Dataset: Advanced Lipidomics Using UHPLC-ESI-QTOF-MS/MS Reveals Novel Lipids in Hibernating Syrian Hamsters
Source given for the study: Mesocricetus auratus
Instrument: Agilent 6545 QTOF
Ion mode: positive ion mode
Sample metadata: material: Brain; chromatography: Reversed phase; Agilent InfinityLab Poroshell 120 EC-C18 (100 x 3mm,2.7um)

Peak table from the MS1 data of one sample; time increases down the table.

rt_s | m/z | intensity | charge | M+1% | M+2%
821 | 937.799 | 4.6e2 | - | - | -
821 | 825.693 | 7.4e2 | - | - | -
821 | 953.813 | 7.0e2 | - | - | -
822 | 841.667 | 6.7e2 | - | - | -
823 | 888.784 | 1.3e3 | - | - | -
823 | 169.967 | 4.7e2 | - | - | -
823 | 846.754 | 6.7e2 | - | - | -
823 | 423.337 | 5.0e2 | - | - | -
823 | 178.134 | 4.8e2 | - | - | -
824 | 887.780 | 1.8e3 | - | - | -
825 | 914.799 | 5.8e2 | - | - | -
825 | 723.698 | 6.7e2 | - | - | -
826 | 182.165 | 6.0e2 | - | - | -
826 | 350.326 | 4.7e2 | - | - | -
826 | 721.717 | 8.0e2 | - | - | -
826 | 890.864 | 5.2e2 | - | - | -
827 | 100.076 | 5.0e2 | - | - | -
827 | 782.723 | 2.1e3 | 1 | 57 | -
827 | 428.377 | 4.8e2 | - | - | -
827 | 327.002 | 4.8e2 | - | - | -
827 | 794.806 | 6.5e2 | 1 | 63 | -
828 | 787.677 | 9.6e2 | - | - | -
828 | 150.113 | 5.3e2 | - | - | -
828 | 803.652 | 8.1e2 | 1 | 61 | -
829 | 452.993 | 4.8e2 | - | - | -
829 | 788.681 | 5.0e2 | - | - | -
830 | 269.034 | 1.1e3 | - | - | -
830 | 767.723 | 7.7e2 | 1 | 68 | -
830 | 157.140 | 6.0e2 | - | - | -
830 | 829.668 | 5.2e2 | 1 | 78 | -
831 | 877.789 | 6.4e2 | - | - | -
831 | 813.693 | 5.6e2 | 1 | 71 | -
832 | 808.738 | 1.3e3 | - | - | -
832 | 578.987 | 5.7e2 | - | - | -
832 | 834.753 | 8.5e2 | - | - | -
832 | 377.330 | 5.8e2 | - | - | -
832 | 839.709 | 5.2e2 | - | - | -
832 | 702.536 | 4.7e2 | - | - | -
833 | 967.828 | 1.8e3 | 1 | 57 | 30
833 | 285.029 | 4.9e2 | - | - | -
833 | 351.001 | 4.7e2 | - | - | -
833 | 855.684 | 4.8e2 | - | - | -
834 | 902.800 | 6.8e2 | - | - | -
834 | 327.381 | 5.2e2 | - | - | -
835 | 284.331 | 1.6e3 | - | - | -
835 | 901.796 | 1.0e3 | - | - | -
836 | 385.179 | 4.6e2 | - | - | -
837 | 186.995 | 1.1e3 | - | - | -
838 | 425.367 | 5.9e2 | - | - | -
838 | 435.265 | 4.9e2 | - | - | -
839 | 377.329 | 5.2e2 | - | - | -
842 | 421.361 | 4.7e2 | - | - | -
842 | 818.671 | 1.0e3 | - | - | -
842 | 244.955 | 5.0e2 | - | - | -
843 | 801.694 | 1.7e3 | 1 | 61 | 24
843 | 817.667 | 1.4e3 | - | - | -
844 | 853.725 | 6.7e2 | - | - | -
845 | 915.812 | 2.1e3 | 1 | 65 | 27
845 | 822.754 | 1.5e3 | - | - | -
845 | 843.683 | 8.3e2 | 1 | 43 | -
845 | 900.800 | 7.8e2 | - | - | -
846 | 827.709 | 8.0e2 | 1 | 55 | -
846 | 333.334 | 6.0e2 | - | - | -
846 | 670.987 | 4.7e2 | - | - | -
847 | 591.024 | 4.8e2 | - | - | -
847 | 874.785 | 6.9e2 | - | - | -
847 | 869.700 | 5.6e2 | - | - | -
847 | 870.702 | 5.3e2 | - | - | -
848 | 100.112 | 6.3e2 | - | - | -
848 | 848.769 | 1.3e3 | - | - | -
848 | 242.007 | 4.5e2 | - | - | -
848 | 423.337 | 6.3e2 | - | - | -
848 | 445.381 | 4.9e2 | - | - | -
849 | 933.907 | 6.9e2 | 1 | 67 | -
849 | 392.288 | 4.7e2 | - | - | -
849 | 196.181 | 4.7e2 | - | - | -
849 | 506.389 | 6.5e2 | - | - | -
851 | 431.392 | 6.4e2 | - | - | -
851 | 128.125 | 5.4e2 | - | - | -
851 | 749.748 | 5.3e2 | - | - | -
851 | 405.368 | 4.9e2 | - | - | -
852 | 150.113 | 5.0e2 | - | - | -
852 | 377.331 | 5.4e2 | - | - | -
852 | 226.989 | 5.0e2 | - | - | -
852 | 377.329 | 5.1e2 | - | - | -
853 | 409.321 | 6.0e2 | - | - | -
853 | 421.361 | 4.7e2 | - | - | -
853 | 453.398 | 4.7e2 | - | - | -
853 | 660.989 | 4.7e2 | - | - | -
853 | 572.452 | 5.9e2 | - | - | -
853 | 239.022 | 5.1e2 | - | - | -
854 | 429.377 | 4.8e2 | - | - | -
855 | 142.140 | 7.1e2 | - | - | -
855 | 764.573 | 5.9e2 | - | - | -
855 | 100.112 | 4.6e2 | - | - | -
855 | 198.993 | 5.0e2 | - | - | -
856 | 751.729 | 5.7e2 | - | - | -
856 | 906.861 | 5.0e2 | - | - | -
856 | 267.017 | 4.7e2 | - | - | -
857 | 812.759 | 5.1e2 | - | - | -
